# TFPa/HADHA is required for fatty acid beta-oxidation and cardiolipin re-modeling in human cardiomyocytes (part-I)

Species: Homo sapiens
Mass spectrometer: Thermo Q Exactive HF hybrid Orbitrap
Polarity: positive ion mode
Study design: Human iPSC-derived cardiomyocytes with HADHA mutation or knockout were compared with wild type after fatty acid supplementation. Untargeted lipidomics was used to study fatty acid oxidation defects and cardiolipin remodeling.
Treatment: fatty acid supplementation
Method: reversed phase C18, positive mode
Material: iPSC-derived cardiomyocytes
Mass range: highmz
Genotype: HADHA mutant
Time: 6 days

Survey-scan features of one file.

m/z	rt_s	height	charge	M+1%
1474.0585	388	6.0e4	1	101
1452.0777	388	5.4e4	1	86
1547.1245	388	6.3e4	-	-
1521.1055	388	3.8e4	-	-
1409.1176	388	5.7e4	1	58
1560.0324	388	3.4e4	1	70
1512.1660	388	3.3e4	-	-
1502.0666	389	6.5e4	-	-
1552.0908	389	4.5e4	-	-
1529.0955	389	4.2e4	-	-
1559.0329	389	3.7e4	-	-
1558.0313	389	4.1e4	-	-
1434.1293	389	2.3e5	1	85
1456.1118	389	1.9e5	1	94
1500.0725	389	1.6e5	1	96
1478.0909	389	1.5e5	1	96
1373.8677	389	1.4e5	1	82
1528.0894	389	1.0e5	-	-
1525.1504	389	5.7e4	-	-
1584.0439	389	4.6e4	1	107
1526.0869	390	2.2e5	1	90
1347.8516	390	3.4e5	1	78
1504.1045	390	2.9e5	1	94
1509.1453	390	1.0e5	-	-
1557.1522	390	8.6e4	-	-
1546.1540	390	8.0e4	2	123
1533.1517	390	6.8e4	1	120
1556.6698	390	6.2e4	-	-
1595.1224	390	5.8e4	-	-
1533.6681	390	5.6e4	2	144
1522.1729	390	5.4e4	1	61
1933.9423	390	5.1e4	1	103
1522.6718	390	4.9e4	1	133
1480.2042	390	4.7e4	1	101
1270.8994	390	4.5e4	1	84
1655.1272	390	4.4e4	-	-
1910.9502	390	4.2e4	2	121
1947.9600	390	4.0e4	-	-
1923.9631	390	3.8e4	-	-
1511.6770	390	3.7e4	2	288
1936.9644	390	3.6e4	-	-
1210.3585	390	3.4e4	2	97
1663.3539	391	2.0e5	1	109
1588.7319	391	1.5e5	-	-
1582.1928	391	1.1e5	1	59
1574.7229	391	9.8e4	1	88
1240.4207	391	8.3e4	2	138
1545.6715	391	8.1e4	1	121
1513.1847	391	6.8e4	-	-
1580.1659	391	6.7e4	-	-
1580.6701	391	5.7e4	2	201
1522.1529	391	5.7e4	1	58
1922.4576	391	5.4e4	-	-
1939.9890	391	5.2e4	2	127
1951.0003	391	4.4e4	-	-
1899.9518	391	4.3e4	-	-
1561.6907	391	3.5e4	-	-
1269.9019	391	3.5e4	-	-
1576.2320	391	1.8e5	2	184
1572.1258	391	1.4e5	1	97
1563.7233	391	1.3e5	2	144
1987.0251	391	1.1e5	1	91
1569.6854	391	9.8e4	1	55
1568.6729	391	6.2e4	-	-
1603.6826	391	5.4e4	-	-
1929.0010	391	4.7e4	1	111
1537.6937	391	3.5e4	2	162
1565.7373	392	3.9e5	1	57
1807.3976	392	1.9e5	1	112
1211.4409	392	1.5e5	2	174
1379.8764	392	1.1e5	1	93
1977.5243	392	8.5e4	2	147
1557.6809	392	8.4e4	2	189
1592.6886	392	8.0e4	-	-
1943.0186	392	8.0e4	-	-
1955.0266	392	7.6e4	-	-
1502.1606	392	7.1e4	1	78
1963.5153	392	6.5e4	2	151
1562.7262	392	6.5e4	-	-
1284.9927	392	6.0e4	2	81
1525.1785	392	5.7e4	-	-
1957.9800	392	5.3e4	-	-
1928.4926	392	5.0e4	-	-
1275.9342	392	4.6e4	-	-
1216.4125	392	4.0e4	2	106
1937.4619	392	3.4e4	-	-
1550.1469	392	3.8e5	1	97
1591.2515	392	3.7e5	-	-
1655.2351	392	3.6e5	-	-
1600.7492	392	3.6e5	1	44
1608.7993	392	3.4e5	-	-
1995.0850	392	2.9e5	1	69
1234.9665	392	2.4e5	2	76
1611.7400	392	2.4e5	1	72
1610.2315	392	2.3e5	2	144
1983.0749	392	2.2e5	2	123
1573.2581	392	2.2e5	-	-
1486.1575	392	2.0e5	1	81
1633.7571	392	1.8e5	1	104
1561.1989	392	1.8e5	-	-
1552.7318	392	1.6e5	2	97
1679.3405	392	1.5e5	-	-
1678.8308	392	1.5e5	-	-
1621.7351	392	1.5e5	-	-
1999.0482	392	1.3e5	-	-
1645.7579	392	1.2e5	1	53
1618.1753	392	1.2e5	1	104
1930.5222	392	1.2e5	-	-
1623.7491	392	1.2e5	-	-
1646.2617	392	1.2e5	-	-
1554.7435	392	1.1e5	-	-
1325.8684	392	9.7e4	1	70
1537.1823	392	9.6e4	1	59
1975.0161	392	9.0e4	2	128
1573.7264	392	8.7e4	-	-
1967.0345	392	8.2e4	1	67
1949.0810	392	8.0e4	-	-
1276.4940	392	7.8e4	-	-
1208.4291	392	7.4e4	2	174
1200.4451	392	6.7e4	2	99
1955.5220	392	6.4e4	-	-
1951.5116	392	6.4e4	1	177
1963.0091	392	6.1e4	1	160
1991.0334	392	5.5e4	-	-
1923.4672	392	5.3e4	1	89
1238.4139	392	5.1e4	-	-
1918.4941	392	4.7e4	-	-
1211.7488	392	4.3e4	-	-
1560.7049	392	4.1e4	-	-
1490.1598	392	4.0e4	-	-
1550.7042	392	4.0e4	-	-
1596.8076	392	4.4e5	-	-
1652.8006	392	3.8e5	1	59
1599.2409	392	3.0e5	2	164
1231.5153	392	2.9e5	2	77
1654.3225	392	2.1e5	-	-
1971.5860	392	1.6e5	2	148
1960.0680	392	1.4e5	1	88
1981.5529	392	1.1e5	-	-
1510.1550	392	9.9e4	1	118
1590.7554	392	8.0e4	1	112
1498.1586	392	7.0e4	1	128
1998.0298	392	6.6e4	-	-
1952.0158	392	6.6e4	2	170
1231.9499	392	5.5e4	-	-
1273.9917	392	5.0e4	-	-
1582.2830	393	2.9e5	1	124
1995.5949	393	2.3e5	1	79
1586.7405	393	2.1e5	2	272
1993.0700	393	2.0e5	2	121
1563.2133	393	1.7e5	1	106
1959.5707	393	1.6e5	1	71
1357.8937	393	1.4e5	1	65
1554.1733	393	1.3e5	1	120
1981.0658	393	1.2e5	1	134
1970.0605	393	1.2e5	1	119
1585.7226	393	7.5e4	-	-
1437.1443	393	7.1e4	-	-
1269.4741	393	6.3e4	-	-
1677.3134	393	6.1e4	2	181
1587.7363	393	2.6e5	1	72
1604.7808	393	2.6e5	1	130
1582.7931	393	2.1e5	2	172
1234.4630	393	1.9e5	-	-
1992.5679	393	1.7e5	1	141
1644.2529	393	1.4e5	1	120
1644.7504	393	1.3e5	2	123
1998.5980	393	1.3e5	-	-
1981.5724	393	1.1e5	2	144
1548.2547	393	1.1e5	-	-
1660.2764	393	9.8e4	1	61
1226.4877	393	9.7e4	-	-
1239.4993	393	9.5e4	2	86
1948.0722	393	7.5e4	-	-
1276.9964	393	7.1e4	-	-
1948.5756	393	6.3e4	-	-
1226.9908	393	6.2e4	-	-
1504.1752	393	5.7e4	-	-
1238.9177	393	4.6e4	-	-
1616.8033	394	2.2e5	2	124
1620.7780	394	1.9e5	2	112
1988.6238	394	1.2e5	1	145
1235.9698	394	1.2e5	-	-
1493.2323	394	9.7e4	1	84
1613.7596	394	9.4e4	-	-
1691.3172	394	7.1e4	-	-
1276.9541	394	6.7e4	1	70
1267.9662	394	5.5e4	2	114
1656.2420	395	4.3e5	1	66
1653.3079	395	4.1e5	-	-
1627.7857	395	3.2e5	-	-
1606.2785	395	3.0e5	-	-
1611.8502	395	2.3e5	1	57
1562.2033	395	2.3e5	-	-
1651.8026	395	2.0e5	2	238
1678.3295	395	2.0e5	-	-
1664.8215	395	1.8e5	2	142
1988.1184	395	1.7e5	-	-
1609.8117	395	1.6e5	1	59
1597.7182	395	1.5e5	1	72
